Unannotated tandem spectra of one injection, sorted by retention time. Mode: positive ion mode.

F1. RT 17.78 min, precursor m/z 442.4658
m/e, abundance
74.0957, 3
157.1210, 1
186.2156, 2
315.1252, 2
355.3312, 1
376.3854, 1
393.0110, 3
397.4139, 55
399.2273, 1
410.1512, 1
410.3893, 1
410.4204, 1
411.1260, 1
411.3122, 1
425.7976, 1
427.9898, 1
442.4720, 100

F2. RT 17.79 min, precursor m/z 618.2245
m/e, abundance
57.0709, 9
89.0605, 60
91.0526, 11
114.0969, 11
131.0853, 9
133.0826, 7
177.1113, 9
272.1769, 8
304.1862, 10
321.1129, 14
333.1545, 11
337.2244, 6
370.3839, 8
371.7372, 8
405.2429, 19
434.9922, 9
471.3582, 11
566.7402, 20
572.1041, 6
587.7191, 9
602.5235, 8
618.2237, 100

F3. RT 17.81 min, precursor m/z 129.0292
m/e, abundance
55.9347, 3
84.9577, 1
96.9366, 1
97.0051, 23
100.9316, 11
101.0068, 4
103.1262, 1
109.0218, 2
129.0299, 100

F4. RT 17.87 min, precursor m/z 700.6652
m/e, abundance
57.0690, 6
85.1020, 4
89.0595, 3
95.0852, 3
97.0630, 3
101.0937, 4
104.1058, 2
141.0898, 8
184.0734, 18
276.1416, 3
332.2894, 14
353.2073, 2
391.3639, 100
392.3676, 6
410.9208, 4
424.2960, 4
445.7468, 3
452.9226, 3
495.4423, 3
511.3534, 3
539.3913, 3
586.3542, 2

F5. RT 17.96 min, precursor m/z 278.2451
m/e, abundance
58.0615, 55
84.9586, 99
95.0812, 31
100.9701, 100
101.0878, 31
129.9733, 39
145.0187, 23
149.0237, 51
149.0559, 44
170.9244, 29
195.9410, 32
199.8880, 77
200.9312, 31
201.8868, 43
213.9436, 25
214.9164, 63
214.9395, 89
216.9379, 78
228.9525, 26
232.9469, 27
235.9192, 31
247.0230, 24

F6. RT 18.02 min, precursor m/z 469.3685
m/e, abundance
80.0494, 25
113.0932, 22
122.0579, 14
166.9577, 13
171.0003, 10
174.1622, 10
204.1442, 10
256.2583, 10
263.2388, 8
335.2946, 16
344.8961, 10
364.8714, 9
365.2829, 9
368.1203, 9
387.0228, 8
392.3485, 10
405.3208, 15
437.2082, 7
437.3575, 66
449.7965, 11
451.4633, 25
469.3616, 100

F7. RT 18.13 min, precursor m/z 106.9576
m/e, abundance
52.9672, 14
56.9640, 5
59.0064, 53
74.9305, 71
74.9552, 1
75.0019, 100
77.0163, 37
78.9514, 2
79.0606, 21
84.9573, 13
89.0160, 29
89.0562, 1

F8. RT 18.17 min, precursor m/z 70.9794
m/e, abundance
56.9651, 10
58.9583, 14
64.9447, 3
70.9810, 100

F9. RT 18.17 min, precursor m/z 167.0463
m/e, abundance
58.9414, 22
59.9408, 9
74.9313, 8
76.9534, 16
77.0179, 11
84.9596, 17
86.9387, 16
86.9535, 6
87.0189, 7
88.9527, 100
102.9320, 20
104.9474, 14
105.0099, 75
105.0313, 18
109.0245, 17
118.9733, 8
120.9548, 19
134.9367, 7
135.0235, 19
149.0022, 11
151.0358, 7
153.0300, 7

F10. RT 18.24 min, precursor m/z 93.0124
m/e, abundance
61.0300, 1
62.9798, 3
68.9821, 11
75.0026, 35
75.0334, 1
84.9588, 14
90.9984, 3
93.0128, 100

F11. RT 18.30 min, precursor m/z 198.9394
m/e, abundance
61.0392, 14
84.9581, 100
105.0095, 10
116.9300, 12
120.9549, 18
124.9367, 14
134.9398, 21
135.0175, 20
136.9837, 13
138.9634, 39
142.9384, 13
147.0429, 13
150.9640, 14
151.0009, 38
154.9689, 12
157.9271, 9
166.9364, 16
166.9565, 43
167.0424, 11
171.9139, 9
180.9738, 12
180.9925, 20

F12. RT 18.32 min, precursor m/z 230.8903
m/e, abundance
68.9822, 9
84.9592, 100
92.0569, 9
103.9512, 11
104.9945, 9
112.9029, 8
124.9370, 9
129.0539, 10
130.9467, 9
150.9986, 10
154.9159, 9
154.9490, 21
156.8881, 47
166.9568, 8
168.9964, 9
174.0496, 11
180.9706, 13
182.9341, 13
183.0118, 8
198.9065, 9
198.9402, 32
214.9654, 11

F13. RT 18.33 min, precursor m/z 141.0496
m/e, abundance
80.9455, 3
94.9455, 2
95.0063, 3
96.9616, 16
108.9533, 18
108.9773, 1
109.0243, 58
109.0782, 1
110.9375, 2
122.9429, 3
122.9744, 6
124.9428, 4
124.9963, 9
127.0339, 14
141.0506, 100

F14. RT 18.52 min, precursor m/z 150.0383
m/e, abundance
72.9361, 10
84.9595, 11
85.9627, 8
87.9594, 8
99.9618, 4
102.0179, 3
102.9470, 21
104.9634, 14
115.9549, 3
116.9859, 13
117.9384, 5
117.9712, 100
117.9880, 52
119.9476, 7
119.9857, 41
121.0092, 3
122.0058, 1
122.0579, 5
129.1544, 1
132.0282, 17
133.0212, 2
150.0398, 46

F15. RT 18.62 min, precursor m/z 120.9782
m/e, abundance
56.9418, 4
72.9864, 7
75.0007, 6
84.9596, 19
86.9501, 2
88.9531, 100
90.9939, 3
91.0341, 2
92.8992, 8
92.9814, 1
93.0119, 21
102.9691, 20
102.9919, 3
103.0060, 2
104.9335, 5
104.9753, 5
107.0299, 2
120.9767, 21

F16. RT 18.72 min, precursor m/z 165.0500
m/e, abundance
86.9510, 2
88.9675, 13
116.9654, 3
132.9011, 4
132.9573, 100
133.0301, 7
136.9287, 2
147.0041, 5
147.0378, 5
165.0495, 19

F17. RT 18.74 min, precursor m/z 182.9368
m/e, abundance
55.9350, 20
86.9571, 10
123.0107, 12
133.0259, 4
133.9653, 5
136.9292, 92
146.9564, 10
147.0102, 7
150.9424, 24
150.9738, 12
150.9949, 10
151.0112, 4
151.0359, 10
152.9203, 20
154.9460, 17
160.0373, 3
164.9033, 13
164.9280, 9
164.9624, 20
165.0114, 31
165.0511, 57
182.9381, 100

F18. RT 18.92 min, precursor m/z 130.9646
m/e, abundance
74.9284, 2
84.9601, 100
84.9948, 2
85.0092, 1
98.9357, 3
98.9824, 2
100.9324, 3
130.9641, 41

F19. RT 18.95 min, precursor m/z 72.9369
m/e, abundance
55.0541, 14
55.0905, 1
59.6395, 5
62.2632, 2
63.9910, 12
72.9366, 100

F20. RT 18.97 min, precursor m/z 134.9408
m/e, abundance
56.9635, 2
78.9484, 2
84.9597, 61
85.9638, 2
88.9522, 10
90.9694, 2
102.0083, 2
102.9710, 1
103.0059, 33
104.9460, 2
106.9414, 2
107.0282, 3
116.9320, 5
116.9588, 3
116.9853, 100
117.9898, 1
121.0170, 1
132.9399, 3
134.9415, 31

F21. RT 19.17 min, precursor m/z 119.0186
m/e, abundance
54.9454, 3
55.0016, 2
55.9333, 1
56.9419, 16
57.0175, 2
58.9528, 3
60.9383, 2
62.9818, 13
68.9817, 100
70.9542, 3
72.9374, 11
73.9357, 3
75.0019, 3
84.9591, 1
86.9555, 11
86.9639, 10
86.9937, 4
88.9983, 11
90.9020, 10
90.9342, 1
100.9326, 7
102.9252, 2

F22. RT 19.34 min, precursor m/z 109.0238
m/e, abundance
56.9916, 3
76.9270, 4
76.9791, 2
79.0109, 14
80.9439, 6
80.9645, 6
80.9939, 13
90.9797, 18
99.9701, 5
107.0082, 2
109.0236, 100

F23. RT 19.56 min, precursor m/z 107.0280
m/e, abundance
56.9638, 26
59.0067, 100
59.0421, 1
60.9833, 10
61.0788, 3
62.9826, 10
70.9805, 38
74.9286, 10
75.0024, 88
75.0424, 1
77.0160, 1
78.9828, 8
79.9829, 11
88.9502, 42
88.9807, 34
89.0197, 10
90.9964, 9

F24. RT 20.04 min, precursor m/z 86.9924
m/e, abundance
58.9709, 3
59.0067, 3
68.9818, 61
69.0126, 1
69.0240, 1
84.9589, 1
86.9926, 100

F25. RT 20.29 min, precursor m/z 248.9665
m/e, abundance
83.0098, 22
129.0123, 6
129.1465, 3
142.9109, 11
156.8850, 15
158.9664, 5
159.0146, 4
172.9313, 11
182.9359, 18
184.9269, 5
194.8595, 14
198.9311, 59
204.8890, 14
212.8435, 6
212.9430, 100
216.8597, 15
216.9202, 7
216.9403, 13
219.0677, 9
230.9066, 6
230.9573, 22
230.9811, 9

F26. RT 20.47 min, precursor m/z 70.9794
m/e, abundance
53.0383, 100
56.9626, 26
68.9645, 12
70.9810, 89

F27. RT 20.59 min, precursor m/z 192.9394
m/e, abundance
58.0643, 4
68.9437, 3
74.9542, 30
84.9595, 100
100.9296, 11
105.0200, 7
107.0867, 11
112.9672, 2
113.0190, 9
128.8972, 3
128.9830, 11
129.0044, 5
133.9215, 3
148.9172, 5
156.9548, 35
158.9014, 17
160.9780, 11
166.8988, 7
174.9662, 10
174.9874, 17
187.8627, 17
192.9359, 16

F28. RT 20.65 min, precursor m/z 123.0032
m/e, abundance
68.9818, 3
76.9997, 7
78.9486, 5
86.9932, 5
90.9817, 1
95.0080, 25
95.0516, 1
102.9673, 3
104.9263, 2
104.9372, 1
104.9683, 14
105.0027, 10
105.0333, 1
106.0007, 4
107.0235, 3
123.0030, 100

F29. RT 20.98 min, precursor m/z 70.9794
m/e, abundance
70.9384, 2
70.9797, 17
71.0097, 2
71.0488, 100
71.0781, 1

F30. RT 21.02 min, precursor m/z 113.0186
m/e, abundance
56.9750, 11
56.9903, 14
57.0125, 1
75.0018, 6
76.9239, 5
76.9995, 8
84.9592, 60
85.0050, 15
87.9382, 1
93.0107, 6
94.9363, 15
94.9742, 5
95.0080, 77
95.0464, 1
113.0191, 100

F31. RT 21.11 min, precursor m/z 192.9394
m/e, abundance
116.9811, 5
117.1414, 2
128.9654, 10
129.9748, 1
146.9379, 18
146.9781, 11
156.9660, 3
160.9355, 5
160.9855, 16
174.9294, 8
174.9606, 5
174.9944, 9
175.0206, 7
192.9400, 100

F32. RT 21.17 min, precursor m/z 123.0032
m/e, abundance
60.9354, 2
72.9384, 8
86.9919, 8
90.9026, 14
91.1011, 1
95.0074, 27
95.0808, 1
95.1282, 1
102.9708, 6
104.9252, 4
104.9906, 5
113.9444, 6
123.0028, 100

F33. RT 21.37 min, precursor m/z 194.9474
m/e, abundance
59.0661, 5
68.9980, 9
74.9305, 8
76.9512, 5
84.9591, 100
104.9270, 6
109.0269, 12
117.0094, 6
130.9446, 6
132.9699, 13
134.9243, 4
138.9605, 20
147.0230, 7
149.0089, 4
150.8635, 5
150.9608, 29
158.9501, 9
162.9132, 9
166.9563, 18
176.9541, 21
184.9314, 6
194.9500, 17

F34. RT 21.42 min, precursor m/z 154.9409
m/e, abundance
58.9596, 6
80.9898, 2
84.9573, 7
95.0075, 6
98.9342, 3
106.9452, 3
119.0151, 8
122.9287, 22
123.0028, 97
123.0561, 1
124.9718, 5
126.9495, 5
126.9643, 1
127.0306, 3
127.0815, 2
129.1018, 1
131.9506, 10
132.0243, 12
136.9303, 100
136.9783, 18
137.0315, 2
148.9723, 1

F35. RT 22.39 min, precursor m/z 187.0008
m/e, abundance
108.9704, 28
109.0093, 1
118.9187, 7
124.9895, 14
136.9296, 23
140.9476, 17
150.9432, 18
154.9393, 8
154.9801, 30
168.8814, 47
168.9191, 5
168.9581, 100
168.9875, 26
169.0188, 2
169.0454, 1
169.0861, 4
169.8168, 3
171.9416, 22
171.9722, 2
177.9356, 19
177.9479, 30
187.0015, 89

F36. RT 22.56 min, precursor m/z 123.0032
m/e, abundance
68.9788, 5
69.0305, 4
77.0029, 1
90.9039, 7
94.9607, 8
95.0081, 7
97.9588, 3
104.9589, 6
104.9732, 10
105.0065, 1
123.0030, 100

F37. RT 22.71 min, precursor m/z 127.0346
m/e, abundance
58.9418, 2
70.9796, 12
80.9905, 6
84.9578, 2
90.9035, 3
93.0152, 3
95.0071, 11
98.9352, 5
99.0142, 1
99.9339, 3
108.9854, 8
109.0238, 50
109.0587, 1
127.0346, 100

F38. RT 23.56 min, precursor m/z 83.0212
m/e, abundance
54.9460, 73
54.9604, 13
54.9739, 5
55.0553, 25
56.9639, 92
59.9408, 5
60.9738, 100
61.0028, 4
70.9983, 15

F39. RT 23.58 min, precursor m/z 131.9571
m/e, abundance
55.9341, 8
69.9482, 6
72.0781, 26
73.9448, 14
84.9595, 43
85.9451, 17
85.9635, 100
86.0131, 1
88.9690, 10
99.9229, 22
100.9327, 9
101.0088, 4
101.9371, 56
104.9660, 8
113.9395, 11
115.9652, 46
115.9938, 12
131.9600, 47

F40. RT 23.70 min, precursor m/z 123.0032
m/e, abundance
68.9826, 8
69.0038, 1
76.9964, 11
77.0211, 1
78.9483, 2
86.9549, 19
88.0425, 2
90.9011, 12
90.9951, 2
95.0073, 75
96.9428, 14
104.9611, 16
120.1088, 4
123.0035, 100

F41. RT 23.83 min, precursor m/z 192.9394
m/e, abundance
84.9590, 4
95.0808, 1
128.9639, 10
134.9411, 1
139.9391, 3
146.9378, 16
146.9742, 4
147.1022, 4
164.1625, 2
172.9306, 1
174.9209, 8
174.9469, 7
174.9784, 27
175.0213, 7
175.8861, 2
179.9151, 9
192.9390, 100

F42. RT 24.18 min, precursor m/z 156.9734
m/e, abundance
60.9725, 11
80.9434, 7
82.9378, 10
82.9878, 12
90.9694, 12
90.9884, 2
92.9200, 8
94.9329, 16
106.8971, 1
108.9477, 7
113.0002, 5
120.9536, 28
121.0043, 11
121.0757, 5
124.9269, 17
124.9623, 12
124.9959, 4
126.9566, 4
138.9229, 6
138.9615, 100
139.0057, 3
139.0566, 1

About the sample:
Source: Mus musculus
Mass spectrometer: 6545 Q-TOF LC/MS
This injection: latitude and longitude as deposited: 40.00 N, 83.02 W; health: ARDS; treatment: ARDS, LPS; extract: chloroform-methanol-water (1:3:1); material: bronchoalveolar lavage fluid
Title: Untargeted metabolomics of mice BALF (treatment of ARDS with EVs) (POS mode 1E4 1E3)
